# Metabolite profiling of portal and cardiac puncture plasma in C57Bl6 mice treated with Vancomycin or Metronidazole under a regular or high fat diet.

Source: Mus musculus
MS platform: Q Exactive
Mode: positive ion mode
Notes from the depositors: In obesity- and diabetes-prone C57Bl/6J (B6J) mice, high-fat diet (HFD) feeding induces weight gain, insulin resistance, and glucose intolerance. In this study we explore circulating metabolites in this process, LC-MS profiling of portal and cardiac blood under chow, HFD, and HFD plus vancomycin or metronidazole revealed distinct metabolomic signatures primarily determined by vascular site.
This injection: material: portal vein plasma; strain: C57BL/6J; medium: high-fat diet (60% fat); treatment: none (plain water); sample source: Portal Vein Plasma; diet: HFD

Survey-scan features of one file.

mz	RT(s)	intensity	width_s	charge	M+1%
510.353	467	3.8e6	4	1	28
74.096	467	4.4e6	4	-	-
558.291	468	2.1e7	4	1	29
542.319	469	1.1e7	5	1	28
520.337	469	1.6e8	4	1	30
79.021	469	7.4e6	1	-	-
534.292	470	1.8e7	6	1	27
106.049	470	7.3e6	3	1	3
496.337	471	2.3e8	4	1	27
518.319	471	1.8e7	5	1	25
104.106	473	9.0e6	4	-	-
74.096	473	5.1e6	1	-	-
494.321	474	6.0e6	5	1	28
74.096	474	6.0e6	1	-	-
90.054	474	4.3e6	1	-	-
74.096	475	5.4e6	1	-	-
79.021	475	7.5e6	1	-	-
74.096	475	5.2e6	2	-	-
90.054	477	4.9e7	2	1	3
134.018	477	6.7e6	4	1	3
482.357	478	3.2e6	3	1	28
90.054	478	4.9e7	2	-	-
468.305	478	3.1e6	3	1	25
74.096	479	5.3e6	2	-	-
79.021	480	8.0e6	5	-	-
74.096	481	6.1e6	7	1	5
232.153	483	1.5e7	3	1	11
132.065	483	8.2e6	1	1	6
133.060	485	2.1e7	3	1	5
130.085	485	2.3e7	3	1	6
79.021	485	7.9e6	6	-	-
233.075	485	5.4e6	5	1	8
76.039	485	4.1e6	3	1	3
293.096	487	2.5e7	5	1	10
347.010	488	1.7e7	8	1	14
367.988	488	7.6e6	9	1	12
346.006	489	1.4e8	9	-	-
344.011	489	8.8e6	8	1	11
691.005	489	6.3e6	6	-	-
302.017	489	5.9e6	8	1	10
708.031	489	3.2e6	6	-	-
130.049	491	7.4e7	2	1	0
147.075	491	1.8e8	3	1	5
131.052	491	3.7e6	4	1	11
492.075	492	8.1e6	4	1	22
74.096	492	4.1e6	1	-	-
130.049	492	6.3e7	2	1	0
117.073	492	1.0e7	1	-	-
117.073	493	1.4e7	2	-	-
70.065	493	8.2e6	2	-	-
79.021	493	7.9e6	6	-	-
70.065	494	9.2e6	3	1	5
461.069	494	4.7e6	3	1	17
74.096	494	3.8e6	2	-	-
116.070	494	2.8e8	5	1	5
104.106	496	2.6e7	1	-	-
79.021	496	8.0e6	3	-	-
137.070	496	1.1e7	1	-	-
186.057	496	2.3e7	3	1	8
74.096	497	5.4e6	5	-	-
104.106	498	1.9e8	1	-	-
137.070	498	2.1e7	3	1	7
104.106	499	3.3e8	1	-	-
104.106	500	3.9e8	3	1	6
365.114	502	6.4e6	4	1	19
218.137	502	9.8e6	3	1	10
79.021	502	7.4e6	1	-	-
74.096	503	5.7e6	4	-	-
79.021	503	7.3e6	5	-	-
160.132	504	1.5e7	3	1	9
74.096	504	5.8e6	2	-	-
74.096	505	5.7e6	4	1	5
285.126	506	6.7e6	3	1	7
132.076	507	2.9e8	4	1	0
263.144	507	1.7e7	4	1	9
133.079	507	1.3e7	4	1	1
154.058	507	1.2e7	4	1	4
136.047	507	3.9e6	3	-	-
79.021	508	7.1e6	3	-	-
375.713	508	3.3e6	5	2	34
184.984	508	3.9e6	10	-	-
104.106	509	3.0e6	2	-	-
360.135	509	8.5e6	4	1	19
79.021	509	6.8e6	1	-	-
176.102	510	1.3e7	4	1	6
159.075	510	5.0e6	4	1	7
79.021	511	6.6e6	1	-	-
79.021	511	6.4e6	1	-	-
74.096	513	6.1e6	6	-	-
79.021	513	6.9e6	4	-	-
153.069	516	1.6e7	3	2	18
305.129	516	2.9e7	4	1	17
173.582	516	7.2e6	4	2	21
74.096	521	6.1e6	2	-	-
110.008	521	3.4e6	4	-	-
151.034	521	2.1e7	5	1	11
128.018	522	3.5e6	1	1	3
74.096	523	5.9e6	4	-	-
204.122	524	3.3e8	4	1	10
349.015	526	6.4e6	4	1	11
146.117	526	8.5e6	1	-	-
74.096	527	5.8e6	2	-	-
146.117	528	2.3e7	3	1	8
79.021	528	6.2e6	3	-	-
162.111	530	2.9e7	1	-	-
74.096	531	5.5e6	3	-	-
79.021	531	6.3e6	3	-	-
217.080	533	2.7e7	4	1	8
164.115	533	3.1e6	4	1	10
167.012	534	6.1e6	2	-	-
162.111	534	5.7e8	3	1	8
79.021	534	6.6e6	4	-	-
74.096	534	5.7e6	2	-	-
79.021	535	5.7e6	2	-	-
167.012	535	1.2e7	6	-	-
125.985	535	1.2e7	11	-	-
74.096	538	6.0e6	5	-	-
79.021	538	5.9e6	2	-	-
74.096	541	6.0e6	4	-	-
79.021	542	6.4e6	9	-	-
118.085	542	1.2e8	1	1	8
118.085	545	4.0e8	5	1	6
257.145	545	2.2e7	4	1	11
140.067	545	6.4e6	5	1	6
235.164	545	4.7e6	3	1	10
74.096	548	5.6e6	2	-	-
159.123	549	3.1e6	4	1	6
74.096	549	5.4e6	1	-	-
74.096	550	5.9e6	1	-	-
79.021	551	6.1e6	3	-	-
74.096	551	6.0e6	2	1	5
157.169	551	7.6e6	2	1	9
161.139	552	3.9e6	4	1	6
167.012	553	4.0e6	1	-	-
74.096	553	5.6e6	1	-	-
79.021	555	5.8e6	5	-	-
74.096	555	5.9e6	3	-	-
140.105	556	1.3e7	4	1	1
74.096	557	5.8e6	2	-	-
175.118	557	8.6e6	5	1	6
112.086	557	4.8e6	5	1	6
167.012	557	3.2e6	8	-	-
79.021	559	5.5e6	1	-	-
156.076	561	8.8e6	5	1	7
74.096	561	5.6e6	3	-	-
74.096	562	5.7e6	7	-	-
79.021	562	5.4e6	4	-	-
133.096	565	3.2e6	4	1	5
156.076	570	3.2e6	5	-	-
169.094	572	3.5e6	4	1	7
147.112	572	9.2e7	4	1	0
130.086	572	2.2e7	3	1	6
148.115	572	6.1e6	3	1	2
79.021	572	5.5e6	5	-	-
229.153	573	3.9e6	5	1	12
74.096	574	5.3e6	1	-	-
79.021	575	5.3e6	3	-	-
74.096	575	5.8e6	1	-	-
126.102	577	8.8e6	1	-	-
79.021	577	4.9e6	2	-	-
74.096	578	5.8e6	3	-	-
126.102	579	1.7e7	4	1	0
74.096	579	5.4e6	2	-	-
74.096	580	5.7e6	3	-	-
265.110	582	3.0e6	4	1	12
74.096	583	5.5e6	1	-	-
79.021	584	4.9e6	1	-	-
74.096	585	5.9e6	4	-	-
79.021	585	5.2e6	4	-	-
79.021	586	4.8e6	4	-	-
74.096	589	5.1e6	2	1	5
79.021	589	5.0e6	5	-	-
79.021	589	4.6e6	1	-	-
203.149	591	9.5e6	5	1	8
74.096	591	5.5e6	2	-	-
188.175	593	5.2e6	4	1	9
74.096	599	5.6e6	4	1	5
79.021	599	4.9e6	6	-	-
74.096	600	4.9e6	1	1	6
74.096	601	5.5e6	2	-	-
170.091	601	3.8e6	9	1	7
74.096	604	5.3e6	2	-	-
74.096	604	5.3e6	1	-	-
74.096	606	5.4e6	2	-	-
79.021	607	4.6e6	6	-	-
74.096	608	5.2e6	1	1	5
74.096	609	5.5e6	5	-	-
74.096	613	5.3e6	3	-	-
74.096	615	5.3e6	1	-	-
74.096	618	5.1e6	4	-	-
79.021	618	4.4e6	11	-	-
74.096	619	5.2e6	2	-	-
74.096	620	5.3e6	4	1	5
79.021	622	4.2e6	1	-	-
74.096	624	5.0e6	1	-	-
79.021	626	4.0e6	2	-	-
79.021	627	4.2e6	2	-	-
74.096	628	5.9e6	5	-	-
79.021	628	4.6e6	2	-	-
79.021	633	4.2e6	7	-	-
